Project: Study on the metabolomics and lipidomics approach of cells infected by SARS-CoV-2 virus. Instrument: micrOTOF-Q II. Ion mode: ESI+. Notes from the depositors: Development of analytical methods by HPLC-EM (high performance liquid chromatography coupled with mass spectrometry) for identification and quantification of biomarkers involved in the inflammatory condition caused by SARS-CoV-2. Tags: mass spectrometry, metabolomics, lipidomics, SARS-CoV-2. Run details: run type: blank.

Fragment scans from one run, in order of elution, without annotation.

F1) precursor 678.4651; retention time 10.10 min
mz;Int.
104.1131;4
124.9960;8
147.0768;2
184.0734;1
268.3060;1
279.1111;1
511.5748;1
536.2930;2
570.3087;2
600.4310;2
642.3872;2
657.5297;1
661.4414;3
674.5316;1
674.8170;2
675.4479;2
676.4654;20
678.4636;100

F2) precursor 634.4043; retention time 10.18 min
mz;Int.
104.1087;5
109.0806;8
125.0057;7
184.0705;4
291.2173;5
410.2523;6
450.2687;5
480.6728;3
491.3828;4
496.3999;5
525.4779;4
597.2783;5
616.5633;3
632.0533;4
632.2230;3
632.3351;3
632.6102;4
634.4125;100

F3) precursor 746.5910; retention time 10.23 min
mz;Int.
104.0955;2
107.0709;2
125.0010;6
184.0722;4
306.2771;5
311.3171;3
337.2897;2
338.2852;2
548.3414;2
602.9563;2
603.5303;63
604.5441;30
605.5394;7
645.4539;2
650.4556;3
743.5803;13
744.5554;24
746.5806;100

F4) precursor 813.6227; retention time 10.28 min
mz;Int.
104.1018;5
124.9957;9
125.1291;8
240.8938;3
324.9961;7
469.2842;5
508.9398;4
529.4431;5
576.2785;6
666.5718;6
758.5655;32
759.5772;6
760.5934;9
760.8796;4
771.4017;4
779.5237;3
780.5193;5
813.6135;100

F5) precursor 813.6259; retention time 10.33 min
mz;Int.
98.9839;12
125.0022;10
185.0805;8
267.2509;6
331.0914;5
434.4249;6
513.2527;7
524.3825;5
572.5322;7
611.5819;5
757.5112;7
757.9824;6
758.5792;15
758.7154;6
759.5477;7
760.6917;5
780.5685;7
813.6217;100

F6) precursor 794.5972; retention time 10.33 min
mz;Int.
124.9967;12
184.0799;13
185.0435;4
264.2692;5
358.3109;4
400.7563;4
575.6345;4
653.5640;5
655.5639;5
713.2990;4
737.4455;8
760.5510;8
780.5511;4
782.5493;9
783.5256;4
786.6103;6
788.6403;4
794.6030;100

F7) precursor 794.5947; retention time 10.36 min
mz;Int.
104.1045;10
122.1166;4
124.9967;19
184.0673;14
342.3170;3
516.3527;5
537.4876;3
613.4457;3
653.5649;4
655.5437;5
656.5639;4
707.9774;3
759.6266;3
761.6333;3
786.6557;5
792.0957;4
792.3234;5
794.6045;100

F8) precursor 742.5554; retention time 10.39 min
mz;Int.
95.0766;10
105.0598;4
107.0806;4
124.9975;9
184.0895;5
306.2811;10
313.2774;6
330.2744;4
341.2907;5
480.3509;5
599.4979;44
600.4977;14
603.5255;73
604.5460;29
605.5336;7
685.3991;4
740.4769;12
742.5535;100

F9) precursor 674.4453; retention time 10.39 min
mz;Int.
98.9787;13
104.1097;5
124.9949;12
177.8011;2
184.0714;5
185.0617;1
376.2109;3
430.8502;2
460.3265;2
524.3928;2
524.7703;2
535.0164;2
535.4405;4
596.4265;2
615.3287;2
661.4123;2
672.4114;12
674.4379;100

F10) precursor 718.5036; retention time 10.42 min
mz;Int.
71.0792;3
86.0876;2
104.1072;7
124.9984;7
184.0678;15
233.0864;2
341.2876;2
558.3156;2
577.5044;4
578.5599;2
579.5250;2
588.4557;2
621.3946;2
664.5000;2
715.5021;5
716.2267;3
716.4692;16
718.5022;100

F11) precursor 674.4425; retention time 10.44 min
mz;Int.
98.9784;5
104.1023;6
105.0965;3
109.0923;4
124.9982;28
184.0696;19
313.2712;3
337.1613;4
373.2169;3
489.3358;4
590.7332;3
613.3496;3
629.9622;3
655.4963;4
656.5140;3
659.4186;5
672.4255;9
674.4440;100

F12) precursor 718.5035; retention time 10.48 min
mz;Int.
98.9775;3
104.1054;3
124.9977;10
184.0759;4
316.1021;2
395.0067;1
439.4178;1
489.4538;2
577.3508;1
577.5283;1
578.5081;1
674.4014;1
677.5760;2
683.4417;1
715.4594;11
715.9880;2
716.4810;19
718.5031;100

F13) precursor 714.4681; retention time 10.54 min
mz;Int.
125.0051;7
184.0678;7
339.2659;5
373.8972;3
415.2411;3
499.2495;3
533.4365;3
573.4689;5
576.5554;4
577.5414;4
633.4636;3
649.4304;4
673.6196;4
699.7334;3
711.5342;5
712.4910;11
712.7218;4
714.4740;100

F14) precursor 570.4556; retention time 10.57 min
mz;Int.
104.1040;4
105.0954;4
109.0985;4
124.9981;9
130.1692;4
132.0865;5
283.1760;11
327.1994;7
353.2250;4
370.6519;3
371.2255;100
372.2284;23
372.8739;4
373.2290;9
383.2404;4
553.4305;7
554.4232;5
564.5953;4

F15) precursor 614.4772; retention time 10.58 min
mz;Int.
86.0952;6
135.1084;5
285.0195;5
327.1900;14
357.0594;6
357.1640;5
358.0524;7
359.0517;5
398.2284;6
413.2541;6
415.2503;100
416.2608;29
416.9690;5
433.2725;6
439.3568;6
597.4485;11
598.4522;5
614.4792;39

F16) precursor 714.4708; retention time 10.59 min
mz;Int.
98.9791;9
124.9940;17
184.0681;7
286.2163;3
313.2647;3
458.2363;3
496.3319;3
529.3514;3
557.6240;3
577.5018;5
592.4410;4
611.3472;3
621.4432;5
650.4111;3
672.3896;4
711.4987;7
712.4656;6
714.4625;100

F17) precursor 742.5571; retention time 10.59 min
mz;Int.
95.0818;6
104.1035;7
109.0987;7
124.9992;24
184.0764;7
306.2679;5
344.0054;4
436.9556;4
454.2801;5
599.5007;55
600.5225;11
603.5279;100
604.5359;37
605.5593;4
644.1893;5
729.5039;4
740.4786;14
742.5529;83

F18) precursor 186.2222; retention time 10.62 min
mz;Int.
58.7250;7
59.7627;4
96.7379;10
111.0827;10
130.1540;100
137.6945;4

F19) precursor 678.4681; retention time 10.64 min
mz;Int.
98.9958;2
104.1101;5
124.9939;8
184.0644;5
185.0694;2
203.9162;1
358.1436;1
460.4625;1
535.4517;1
536.4241;3
537.4301;2
659.3912;2
661.4302;5
673.6865;1
675.4261;3
676.2834;3
676.4493;17
678.4668;100

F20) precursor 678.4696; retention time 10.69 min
mz;Int.
104.1011;3
124.9976;12
184.0744;5
185.0895;2
295.1928;2
419.9128;2
506.3672;2
535.4050;2
542.3970;2
552.0569;2
619.3353;2
619.8123;2
659.3906;2
661.4042;2
675.4583;5
675.6464;2
676.4465;29
678.4642;100

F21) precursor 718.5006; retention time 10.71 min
mz;Int.
93.0644;2
98.9839;2
99.0779;2
104.1067;3
124.0555;2
124.9988;8
184.0769;2
309.1880;2
338.2537;2
450.3252;2
489.3239;2
553.7054;2
578.5342;4
701.4492;3
715.4592;5
716.4830;21
716.9681;2
718.4981;100

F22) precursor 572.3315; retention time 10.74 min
mz;Int.
98.9880;10
104.1066;17
105.0629;12
124.9970;39
127.0038;10
131.1615;14
181.9769;9
186.0841;14
283.1658;14
371.2271;100
372.2496;18
373.2174;10
387.3024;12
403.2399;10
553.4272;15
554.8601;5
570.4467;17
572.3400;91

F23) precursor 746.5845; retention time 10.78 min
mz;Int.
95.0940;3
104.1044;4
109.0918;4
125.0025;11
139.1088;3
184.0683;4
306.3115;4
364.2589;4
385.2715;14
482.3297;3
603.5261;66
604.5307;32
605.5384;13
606.5410;4
608.5056;3
743.5687;12
744.5656;22
746.5936;100

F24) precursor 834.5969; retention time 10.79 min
mz;Int.
104.1055;9
125.0013;18
184.0749;19
464.3661;4
576.5283;13
577.5107;8
578.5024;5
650.4142;8
678.4855;4
679.5287;5
685.8623;4
705.4716;7
718.5228;11
802.5577;6
817.5875;6
831.0637;6
832.8939;4
834.5883;100

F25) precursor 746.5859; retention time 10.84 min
mz;Int.
95.0822;8
98.9843;3
104.0859;3
184.0791;7
310.3055;4
361.2747;4
385.2651;20
386.2666;8
388.2537;4
547.3448;5
603.5289;77
604.5303;40
605.5319;14
606.5211;4
608.4937;3
743.5766;10
744.5574;19
746.5909;100

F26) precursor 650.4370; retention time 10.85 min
mz;Int.
98.9783;1
104.1089;2
124.9967;8
143.0084;1
155.0654;1
184.0687;3
185.0756;1
351.3323;1
368.0932;1
586.3574;1
599.3977;1
610.2722;1
639.4304;1
641.8287;1
647.4174;1
648.2354;1
648.4153;2
650.4350;100

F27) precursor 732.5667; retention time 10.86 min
mz;Int.
98.9817;3
104.1017;3
124.9966;15
133.0967;1
146.9757;2
184.0722;20
340.2824;2
448.2311;2
453.4227;2
592.4977;1
619.4200;2
633.3895;2
713.5831;2
714.5288;1
715.5690;1
717.4789;4
731.0093;2
732.5643;100

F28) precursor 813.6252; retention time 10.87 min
mz;Int.
98.9803;12
124.9897;16
184.0808;31
264.2561;8
399.2531;9
423.2930;10
559.6804;12
620.4568;9
635.6475;9
660.4315;12
660.6951;7
713.5037;9
716.6332;9
758.5711;100
758.8885;9
759.5505;12
760.5544;13
782.5751;9

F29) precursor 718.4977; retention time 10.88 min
mz;Int.
89.0561;2
104.1147;2
124.9963;8
133.0945;2
184.0754;5
310.1884;2
341.3082;4
353.2202;2
439.4347;2
459.4012;2
503.3267;4
504.3078;4
577.5198;3
686.4288;2
699.5107;1
705.4619;1
716.4995;30
718.5038;100

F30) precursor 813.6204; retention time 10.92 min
mz;Int.
86.0253;4
98.9848;10
124.9978;15
125.9964;5
184.0846;14
185.0717;13
420.5090;8
535.7356;5
621.4029;5
651.5599;7
658.4227;6
758.5742;39
759.5798;9
760.6005;5
780.5347;6
791.3452;5
795.6811;6
813.6184;100

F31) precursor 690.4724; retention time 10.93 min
mz;Int.
98.9803;2
117.0766;2
125.0052;10
184.0833;7
345.7099;2
438.1998;1
441.2650;2
503.3298;3
526.3337;2
547.4918;2
606.3920;1
656.3705;2
658.5278;2
673.4191;4
674.4326;2
675.4346;3
688.4778;4
690.4744;100

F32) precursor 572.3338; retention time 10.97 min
mz;Int.
98.9779;10
125.0001;7
126.9938;10
130.1553;9
184.1141;6
286.1085;9
367.6925;7
371.2414;38
374.2567;8
383.2306;7
389.3118;6
433.3278;9
461.7175;5
484.1669;6
526.1732;7
570.2975;6
570.5126;5
572.3271;100

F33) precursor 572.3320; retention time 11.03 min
mz;Int.
98.9767;19
124.9996;22
135.9151;2
184.0666;10
371.2181;17
372.1293;4
387.2885;5
388.1798;4
415.7607;1
441.4827;4
507.2517;5
526.3765;3
528.3055;1
553.4545;3
569.4688;5
570.3369;3
570.4430;4
572.3331;100

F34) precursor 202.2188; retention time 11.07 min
mz;Int.
98.0886;5
99.0923;6
100.1085;68
101.1289;4
107.0800;5
128.1412;8
142.1587;100
142.9048;3
143.1611;16
144.1562;3
202.2154;6

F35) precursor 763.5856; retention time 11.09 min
mz;Int.
104.1051;2
124.9965;14
184.0767;15
623.5022;3
760.5799;86
761.5866;100
763.5902;5

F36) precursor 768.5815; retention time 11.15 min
mz;Int.
98.9783;3
104.1028;6
124.9967;10
184.0800;11
330.2842;1
538.3832;1
624.5096;4
625.5127;13
626.5206;6
627.5411;3
628.5174;2
629.5272;4
724.5383;2
758.5745;7
760.5544;2
761.5743;3
766.5640;64
768.5854;100

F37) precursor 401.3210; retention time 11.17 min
mz;Int.
128.8980;16
139.1366;28
142.1550;27
200.1601;21
255.1924;20
259.2034;25
277.2146;90
278.0466;10
285.2631;25
291.2513;25
293.8297;12
294.9055;20
295.2222;100
296.0723;9
296.2148;26
365.3188;20
375.1400;31

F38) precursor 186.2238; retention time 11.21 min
mz;Int.
99.0802;19
128.1414;55
130.1551;100
141.1597;11

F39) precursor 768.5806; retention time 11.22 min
mz;Int.
98.9791;4
104.1136;3
124.9965;18
184.0731;10
339.2953;2
341.2927;2
624.5090;2
625.5134;13
626.5076;5
627.5491;2
629.5510;3
758.5486;4
759.5865;2
761.5671;3
765.5245;2
766.5667;59
766.9030;3
768.5834;100

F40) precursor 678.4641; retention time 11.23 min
mz;Int.
98.9836;5
104.1012;4
107.0884;2
124.9955;8
184.0830;4
185.0793;4
309.2828;2
344.1460;2
371.0255;2
437.2877;2
535.4612;2
552.3489;2
599.4175;2
642.4551;2
650.5049;2
659.4491;2
676.4532;58
678.4678;100

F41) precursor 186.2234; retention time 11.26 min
mz;Int.
58.9215;7
99.8779;4
128.1500;12
130.1561;100

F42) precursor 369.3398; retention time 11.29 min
mz;Int.
91.0471;11
93.8779;7
95.0807;19
101.0545;13
105.0730;18
111.0648;13
116.0675;11
119.0763;15
134.1062;13
263.2253;11
264.2451;8
274.3278;10
281.2346;9
288.2701;9
300.2411;11
333.2716;13
351.2787;10
369.3447;100

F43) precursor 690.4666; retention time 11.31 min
mz;Int.
98.9899;1
104.1043;2
108.0839;1
115.0769;1
124.9984;4
143.0068;1
184.0691;3
185.0693;1
338.3351;1
503.2932;1
511.8952;1
554.2317;1
621.6727;1
646.4186;1
665.9260;1
674.4457;1
688.4451;6
690.4672;100

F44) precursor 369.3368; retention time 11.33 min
mz;Int.
91.0486;35
93.0640;22
95.0816;49
105.0670;100
106.0896;26
107.0901;19
109.1298;23
115.0562;18
120.0743;22
133.0932;26
135.1210;19
147.1103;15
273.2666;30
281.2511;27
288.2787;18
299.2535;22
324.3053;17
366.7889;14

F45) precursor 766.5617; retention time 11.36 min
mz;Int.
93.0653;2
95.0830;5
98.9900;2
104.1003;5
124.9953;9
184.0797;4
339.2930;3
526.3101;2
623.4991;25
624.5090;14
625.5097;18
626.5219;14
629.5487;3
702.5191;2
758.5583;4
763.6025;6
764.5526;5
766.5664;100

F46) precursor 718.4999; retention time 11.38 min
mz;Int.
98.9933;2
104.0989;4
119.0792;1
124.9975;5
184.0766;6
185.0862;1
346.0240;1
359.2659;1
371.2214;1
480.8588;1
489.3219;1
503.2903;2
612.9596;1
614.4007;2
698.3422;1
715.4588;2
716.4834;41
718.4990;100

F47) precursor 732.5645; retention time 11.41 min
mz;Int.
98.9902;1
104.1017;5
111.0993;1
124.9960;8
137.1246;1
184.0735;10
367.2795;1
578.4915;2
618.2446;2
713.5910;2
714.5854;2
715.4657;3
716.4861;2
717.4904;4
718.4816;3
729.4638;5
730.4577;3
732.5576;100

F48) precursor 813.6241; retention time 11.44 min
mz;Int.
95.0795;21
111.1142;24
124.9962;50
137.1268;17
184.0726;27
262.2527;29
391.2634;21
427.2950;27
472.6603;18
619.4315;17
757.6263;25
758.5621;100
759.5754;56
781.4112;21
783.6178;21
797.5685;17
798.6010;20
808.6034;29

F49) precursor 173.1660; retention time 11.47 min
mz;Int.
101.3324;28
117.4960;8
130.1582;100
133.3888;13

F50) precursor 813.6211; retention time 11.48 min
mz;Int.
104.1039;12
124.9974;25
184.0827;12
185.8094;8
265.2495;13
435.0205;18
496.3529;10
528.3466;10
572.3215;8
594.9161;10
640.6849;14
694.8657;14
758.5690;59
759.5675;32
760.4768;8
782.5518;8
795.8987;9
813.6215;100

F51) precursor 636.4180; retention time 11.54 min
mz;Int.
124.9941;6
329.1525;4
339.2883;11
396.2841;4
454.2557;4
462.3594;4
495.4006;11
557.4211;5
577.2089;6
603.5499;4
604.5469;5
616.5634;6
617.4084;10
618.4293;13
619.1391;4
619.4104;13
634.4114;17
636.4221;100

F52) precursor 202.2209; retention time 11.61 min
mz;Int.
100.1071;48
101.1115;8
117.0489;3
142.1562;100
143.1609;18

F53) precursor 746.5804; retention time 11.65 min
mz;Int.
98.9830;4
104.1007;5
124.9973;6
184.0747;3
306.2727;6
364.2709;4
385.2621;6
503.3127;4
547.3285;9
603.5285;100
604.5313;70
605.5491;14
607.4899;6
660.4280;4
683.4321;4
743.5244;5
744.5439;18
746.5764;72

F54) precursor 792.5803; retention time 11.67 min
mz;Int.
96.0807;47
104.1022;38
125.0008;50
184.0940;100
387.2443;39
423.3052;48
465.2170;46
476.2979;37
510.4109;38
521.9970;38
603.7447;46
611.5281;38
653.5330;54
654.8582;47
655.5447;71
764.8580;45
780.5530;70
785.3500;43

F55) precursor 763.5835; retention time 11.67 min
mz;Int.
104.1013;3
124.9990;9
184.0745;9
760.5785;81
761.5823;100
763.5898;6

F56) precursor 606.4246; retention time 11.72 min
mz;Int.
87.0401;44
106.0696;48
295.1045;40
307.2994;48
309.2682;100
349.2445;48
365.2543;43
367.1696;39
378.2797;65
448.3784;42
452.3657;48
454.3541;44
465.0411;39
489.0378;38
534.3024;67
584.4125;39
588.5532;50
604.5214;43

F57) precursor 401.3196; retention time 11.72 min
mz;Int.
95.0795;24
111.0190;23
121.0928;19
142.1640;63
259.2091;17
277.2090;100
279.2159;21
285.3121;17
295.2475;51
296.2263;20
299.2549;19
300.1653;22
301.1761;19
324.3276;18
341.2280;23
365.3016;38
367.3225;26
399.3109;39

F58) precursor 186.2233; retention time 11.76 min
mz;Int.
82.0469;4
92.1230;10
128.1426;17
129.1394;14
130.1533;100

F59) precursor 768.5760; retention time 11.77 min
mz;Int.
98.9777;6
104.1040;3
125.0165;4
130.0730;2
184.0743;6
355.2506;2
411.3147;2
551.3589;2
590.5917;2
624.5034;2
625.5191;6
626.5238;4
630.5369;3
739.1984;2
758.6029;4
760.5892;2
766.5697;39
768.5795;100

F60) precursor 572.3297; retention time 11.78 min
mz;Int.
98.9823;19
104.1077;10
107.0823;8
124.9948;31
133.0787;11
149.0586;11
184.0948;11
267.1765;7
283.2107;9
327.1759;11
366.2806;8
371.2277;46
372.2327;13
380.3384;8
496.4295;7
513.2609;6
570.4676;7
572.3306;100

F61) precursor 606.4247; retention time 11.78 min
mz;Int.
76.0408;48
97.0581;64
117.0863;52
291.2099;88
319.2253;76
323.1727;49
339.2342;57
353.2994;60
355.0606;80
360.2014;57
371.1062;47
377.2531;51
395.2519;53
412.2808;100
435.2815;44
454.3300;51
455.3317;48
604.3975;49

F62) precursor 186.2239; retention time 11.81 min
mz;Int.
86.1038;12
128.1435;8
130.1542;100
131.1670;3
136.0878;3

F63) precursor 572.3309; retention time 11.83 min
mz;Int.
119.0832;8
125.0093;10
142.1530;12
148.0159;7
184.0783;18
286.1383;10
371.2359;70
372.2413;23
373.2401;16
399.2224;8
425.3269;12
433.2954;7
511.2421;13
536.4541;9
537.2968;8
553.4195;15
570.3233;11
572.3363;100

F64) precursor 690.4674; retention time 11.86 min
mz;Int.
112.0820;1
124.9968;7
184.0768;6
410.2455;2
496.3356;1
503.3548;1
563.3510;2
565.4318;1
634.4506;1
647.4421;3
649.4461;1
658.3844;2
673.4290;3
675.4409;10
676.4461;4
677.4365;4
688.4744;7
690.4698;100

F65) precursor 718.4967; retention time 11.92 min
mz;Int.
124.9961;12
184.0804;7
185.0818;4
410.2851;3
543.2932;2
592.3865;3
655.4224;2
692.1821;3
699.4910;2
699.6356;2
700.4582;2
701.4718;7
702.4445;5
703.4552;4
703.5822;2
716.4796;46
716.7252;2
718.4990;100

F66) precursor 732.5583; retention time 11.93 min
mz;Int.
104.1036;6
124.9984;19
184.0806;8
387.0785;2
511.0317;3
593.3962;2
672.4390;2
687.4766;3
688.5043;4
713.4373;3
715.4783;13
716.4705;20
717.4942;44
718.5042;16
718.7571;3
729.5309;3
730.5343;8
732.5615;100

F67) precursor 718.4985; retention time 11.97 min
mz;Int.
104.0980;5
124.9911;15
279.1735;2
285.1949;3
338.1699;2
447.3023;2
503.3055;5
504.3129;2
512.3786;2
672.6738;3
683.7118;2
701.4684;5
701.7855;2
702.4785;3
703.4879;4
704.2737;3
716.4882;59
718.4973;100

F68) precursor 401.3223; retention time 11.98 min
mz;Int.
97.0660;35
107.0841;39
121.0950;41
123.1110;35
127.1132;29
129.0117;28
194.0901;29
263.2529;30
277.2112;100
278.2291;29
279.2209;37
295.2529;55
300.2578;40
348.3109;39
355.2614;30
365.2860;56
385.3276;27
399.3130;33

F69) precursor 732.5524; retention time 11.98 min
mz;Int.
97.0634;4
98.9781;4
104.1051;7
125.0060;6
146.9779;4
184.0882;10
503.2953;4
644.4321;5
675.4465;4
712.4397;4
714.5125;3
715.4769;29
716.4719;9
717.4844;41
718.5046;16
719.5453;4
729.6017;4
732.5564;100

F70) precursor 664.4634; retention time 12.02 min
mz;Int.
184.0784;37
327.0888;43
341.1123;27
383.1295;40
435.2803;30
439.2082;47
537.3333;94
551.3185;45
606.3836;28
607.3878;65
621.4286;64
622.4344;40
647.4080;50
648.4173;51
649.4236;100
650.4282;57
662.4505;33
664.4578;89

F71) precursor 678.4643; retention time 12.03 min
mz;Int.
124.9976;6
327.0778;15
383.1357;33
384.1438;5
439.2035;40
440.2007;9
495.2634;23
496.2660;5
607.3892;19
608.3947;6
659.4275;3
661.4283;6
663.4487;100
664.4510;33
665.4591;3
676.4534;15
678.4718;35

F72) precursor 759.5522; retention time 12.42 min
mz;Int.
98.9911;20
124.9952;93
184.0764;100
282.0399;15
313.2737;15
432.7388;24
496.3275;22
596.5819;9
601.5220;11
601.8484;10
702.8655;11
714.4484;19
740.4744;9
754.1515;9
756.5332;15
757.3975;18
757.6128;23
758.0300;11

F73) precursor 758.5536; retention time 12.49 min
mz;Int.
86.0877;3
95.0906;2
98.9809;2
104.0960;2
124.9981;14
184.0787;6
185.0762;3
342.0305;2
369.3354;1
414.1932;3
542.1103;3
547.3203;2
660.3532;1
711.1945;4
736.4519;3
737.5644;2
741.4635;2
758.5647;100

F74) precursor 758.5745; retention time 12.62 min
mz;Int.
88.9631;16
98.9752;21
124.9969;100
184.0819;51
240.8423;30
360.0164;20
372.3285;21
575.4631;21
594.3928;22
606.4567;13
637.2890;18
687.5888;18
689.1700;27
697.3365;19
741.4917;13
753.9515;24
754.7768;22
756.7261;26
